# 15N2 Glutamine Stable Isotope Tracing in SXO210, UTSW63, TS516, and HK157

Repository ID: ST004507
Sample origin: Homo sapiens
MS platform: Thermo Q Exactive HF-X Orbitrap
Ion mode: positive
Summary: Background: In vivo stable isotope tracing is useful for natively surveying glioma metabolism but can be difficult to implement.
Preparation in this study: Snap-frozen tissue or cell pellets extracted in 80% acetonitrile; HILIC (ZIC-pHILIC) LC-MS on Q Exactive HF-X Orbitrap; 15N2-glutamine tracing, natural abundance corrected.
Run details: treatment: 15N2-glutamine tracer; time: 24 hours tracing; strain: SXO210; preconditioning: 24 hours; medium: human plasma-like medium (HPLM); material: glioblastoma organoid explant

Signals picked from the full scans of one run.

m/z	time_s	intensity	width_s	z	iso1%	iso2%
806.567	73	1.9e6	11	1	50	-
818.604	73	1.5e6	12	1	56	-
243.182	73	1.4e6	16	-	-	-
716.556	73	1.2e6	15	1	43	-
485.356	73	1.2e6	14	1	27	-
770.604	73	1.2e6	14	1	42	-
790.572	73	1.0e6	10	1	43	-
774.541	73	1.0e6	12	1	51	-
780.587	73	8.8e5	12	1	48	-
820.620	73	8.2e5	11	1	55	-
772.617	73	8.2e5	14	1	53	-
211.168	73	7.7e5	10	-	-	-
760.584	74	3.2e7	15	1	41	9
758.568	74	1.2e7	14	1	40	-
228.195	74	8.3e6	15	1	12	-
784.583	74	4.3e6	15	1	42	-
788.614	74	3.5e6	16	-	-	-
744.587	74	2.6e6	15	1	44	-
768.588	74	2.1e6	15	1	50	-
718.572	74	2.1e6	18	1	39	-
756.552	74	1.7e6	14	1	44	-
780.551	74	1.5e6	14	1	46	-
123.080	74	1.5e6	18	-	-	-
730.536	74	1.0e6	14	1	51	-
356.351	74	9.9e5	12	-	-	-
746.567	74	9.7e5	14	1	50	-
732.552	75	1.0e7	15	1	38	-
734.567	75	6.0e6	17	-	-	-
207.158	75	2.6e6	10	-	-	-
748.525	75	1.5e6	12	1	60	-
224.185	75	1.2e6	10	-	-	-
768.552	75	8.4e5	15	-	-	-
736.574	75	8.1e5	14	-	-	-
251.184	76	1.2e6	10	-	-	-
229.140	76	1.1e6	9	-	-	-
702.539	76	8.9e5	17	1	49	-
398.398	76	8.4e5	16	1	30	-
370.367	76	8.1e5	11	-	-	-
293.190	76	8.1e5	12	-	-	-
746.604	77	1.3e6	18	1	51	19
